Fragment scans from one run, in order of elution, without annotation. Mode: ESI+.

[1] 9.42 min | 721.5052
59.063: 6.3; 233.176: 3.3; 301.143: 4.2; 413.265: 100.0; 451.216: 11.7; 453.306: 19.9; 470.254: 4.1; 470.333: 44.3; 580.539: 5.2

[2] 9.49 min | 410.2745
115.075: 3.4; 132.138: 16.6; 149.023: 6.0; 150.028: 5.7; 161.096: 3.2; 294.198: 5.2; 331.208: 100.0; 410.275: 25.7

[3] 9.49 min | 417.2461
132.137: 3.4; 139.122: 2.2; 149.023: 4.7; 150.026: 2.6; 294.204: 2.4; 313.203: 3.8; 331.210: 71.5; 371.232: 4.1; 371.253: 3.4; 410.231: 4.0; 410.274: 28.9; 410.306: 15.5; 417.247: 100.0

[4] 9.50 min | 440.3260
59.052: 5.2; 87.045: 7.6; 115.074: 3.5; 173.116: 4.6; 175.135: 3.9; 198.991: 4.5; 203.126: 7.3; 231.159: 5.6; 261.172: 3.6; 313.197: 3.7; 331.210: 26.4; 347.242: 3.5; 371.239: 10.1; 405.285: 4.1; 410.237: 3.4; 410.278: 13.7; 410.322: 3.9; 417.202: 3.3; 417.248: 100.0; 423.255: 8.1

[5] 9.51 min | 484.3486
101.061: 5.7; 198.990: 4.7; 203.128: 3.5; 217.142: 4.6; 331.208: 7.3; 405.281: 3.6; 410.279: 3.2; 410.308: 4.0; 417.246: 36.5; 423.250: 5.2; 440.296: 100.0; 467.320: 19.2; 484.344: 66.9

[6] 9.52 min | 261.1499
56.968: 15.5; 98.974: 69.3; 99.981: 30.8; 116.988: 6.2; 140.001: 32.4; 140.960: 12.2; 140.999: 37.9; 152.117: 12.7; 158.012: 55.9; 159.011: 100.0; 160.045: 17.3; 177.011: 47.1; 177.045: 68.3; 178.013: 18.3; 178.040: 28.9; 178.053: 15.2; 178.063: 13.7; 195.016: 4.8; 196.022: 31.9; 196.050: 9.6; 196.996: 4.8; 201.074: 8.1; 220.081: 10.2; 238.077: 15.9; 242.977: 16.0; 243.117: 16.0; 243.129: 5.3; 244.135: 10.7

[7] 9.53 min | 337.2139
59.063: 45.1; 121.028: 11.5; 149.023: 100.0; 337.213: 5.3

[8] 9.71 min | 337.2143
59.063: 100.0; 149.024: 5.3; 273.165: 39.1; 337.211: 11.4

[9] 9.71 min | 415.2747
88.115: 3.2; 119.086: 6.6; 149.021: 4.4; 256.261: 5.0; 273.099: 3.1; 273.166: 100.0; 279.088: 3.3; 315.139: 3.3; 337.098: 5.7; 337.135: 4.0; 337.163: 5.1; 337.213: 53.7; 357.136: 3.9

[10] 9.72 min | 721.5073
59.062: 26.1; 149.022: 7.0; 273.169: 22.9; 337.218: 20.0; 363.174: 7.1; 391.274: 4.7; 415.226: 42.5; 415.271: 95.6; 419.229: 9.1; 451.219: 44.6; 475.299: 10.7; 492.270: 6.0; 492.403: 100.0; 492.505: 5.7; 580.537: 21.3; 595.331: 8.3

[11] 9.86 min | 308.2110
57.036: 7.6; 59.052: 6.7; 87.046: 5.8; 88.114: 9.2; 101.060: 59.7; 115.075: 10.0; 123.082: 6.3; 151.094: 15.2; 159.066: 18.6; 175.133: 5.5; 177.109: 5.8; 180.041: 9.4; 187.095: 12.7; 204.087: 17.7; 207.110: 5.6; 224.977: 13.9; 225.165: 7.0; 235.096: 9.5; 248.969: 11.8; 255.137: 10.7; 266.153: 4.6; 273.126: 16.2; 273.165: 5.1; 284.021: 7.8; 285.028: 44.5; 291.143: 18.1; 291.182: 100.0; 291.254: 48.9

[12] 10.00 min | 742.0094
576.845: 1.1; 577.853: 24.4; 659.932: 11.0; 742.009: 100.0

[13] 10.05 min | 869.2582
563.796: 2.0; 564.799: 29.2; 565.805: 16.7; 566.809: 1.5; 580.827: 1.0; 611.880: 1.4; 612.885: 16.5; 613.892: 7.2; 869.259: 100.0

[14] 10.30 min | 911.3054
605.838: 1.4; 606.843: 16.0; 607.850: 16.4; 608.857: 10.9; 609.866: 5.2; 610.872: 10.2; 611.878: 8.6; 612.276: 0.6; 612.883: 4.1; 613.892: 2.0; 836.529: 1.0; 850.551: 0.9; 911.305: 100.0

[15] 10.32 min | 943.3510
606.845: 14.0; 607.851: 14.8; 608.860: 8.8; 609.862: 4.6; 610.872: 9.8; 611.879: 7.0; 612.884: 4.4; 911.306: 100.0; 911.663: 5.2; 943.352: 55.1

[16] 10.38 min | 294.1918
57.072: 5.1; 59.050: 22.2; 87.043: 17.7; 101.061: 11.0; 115.075: 26.5; 149.973: 5.0; 157.049: 12.2; 159.116: 4.4; 161.095: 97.1; 165.058: 6.5; 173.117: 10.7; 175.111: 4.2; 175.131: 7.5; 192.016: 6.4; 203.108: 48.7; 217.157: 5.8; 221.116: 56.3; 231.162: 10.3; 235.161: 9.3; 238.142: 5.3; 249.169: 4.8; 251.186: 7.7; 259.147: 5.1; 277.136: 4.7; 277.173: 75.3; 277.218: 5.2; 277.240: 8.6; 294.191: 100.0

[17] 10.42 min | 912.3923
606.846: 8.1; 607.851: 86.3; 608.859: 100.0; 609.864: 92.6; 610.871: 68.6; 611.877: 49.7; 612.882: 28.8; 613.887: 12.9; 909.403: 3.7

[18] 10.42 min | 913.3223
607.852: 7.5; 608.858: 29.4; 609.863: 33.0; 610.870: 27.5; 611.876: 19.3; 612.882: 12.0; 613.887: 4.9; 913.315: 100.0

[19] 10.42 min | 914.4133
608.858: 22.6; 609.863: 91.5; 610.870: 100.0; 611.876: 73.6; 612.882: 44.5; 613.888: 19.2; 911.404: 3.1

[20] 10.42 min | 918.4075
609.866: 4.3; 610.872: 5.0; 611.881: 9.8; 612.882: 46.8; 613.888: 100.0; 614.895: 39.7; 615.518: 6.8; 615.892: 9.4; 914.327: 5.9; 915.421: 5.6

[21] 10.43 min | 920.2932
612.885: 13.1; 613.890: 96.8; 614.893: 100.0; 615.894: 94.1; 616.901: 6.0; 917.398: 3.9; 918.341: 8.1

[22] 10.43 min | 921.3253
612.881: 4.2; 613.892: 25.6; 614.894: 70.7; 615.897: 100.0; 616.898: 41.1; 632.849: 4.3; 633.852: 3.9; 918.353: 6.3

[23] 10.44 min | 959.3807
59.064: 6.4; 923.305: 60.4; 936.262: 12.4; 959.376: 100.0

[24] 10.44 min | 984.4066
922.301: 3.8; 923.302: 36.0; 936.267: 7.7; 959.377: 100.0; 980.253: 14.7; 984.398: 10.7

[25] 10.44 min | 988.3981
88.113: 7.8; 922.291: 4.6; 923.299: 41.3; 936.267: 4.7; 959.378: 100.0; 980.261: 14.8; 984.279: 4.7; 984.397: 13.5

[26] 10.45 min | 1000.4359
922.301: 6.1; 923.309: 28.8; 936.252: 6.9; 959.374: 100.0; 980.259: 14.9; 984.273: 5.3; 984.401: 14.4; 988.422: 82.2; 1000.431: 7.0

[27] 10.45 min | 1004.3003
918.277: 5.3; 919.272: 7.2; 922.296: 44.7; 923.304: 31.0; 936.259: 6.5; 959.372: 100.0; 980.225: 3.9; 980.271: 9.9; 984.398: 17.3; 988.426: 79.9; 1000.285: 14.2; 1000.425: 21.3; 1004.299: 49.1

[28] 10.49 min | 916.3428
610.871: 3.9; 611.877: 37.6; 612.884: 34.5; 613.889: 13.9; 614.893: 1.6; 916.336: 100.0

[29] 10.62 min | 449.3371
59.063: 100.0; 301.138: 4.1; 313.199: 6.4; 337.211: 7.1; 359.204: 64.0; 449.340: 51.9

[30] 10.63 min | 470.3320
59.052: 4.9; 87.045: 3.3; 175.132: 5.9; 233.173: 3.6; 337.217: 7.3; 359.204: 37.7; 449.339: 100.0; 453.306: 18.1; 470.331: 58.1

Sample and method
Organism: Mus musculus
This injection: material: lipid standards; run type: standard; method: QTOF positive mode
Data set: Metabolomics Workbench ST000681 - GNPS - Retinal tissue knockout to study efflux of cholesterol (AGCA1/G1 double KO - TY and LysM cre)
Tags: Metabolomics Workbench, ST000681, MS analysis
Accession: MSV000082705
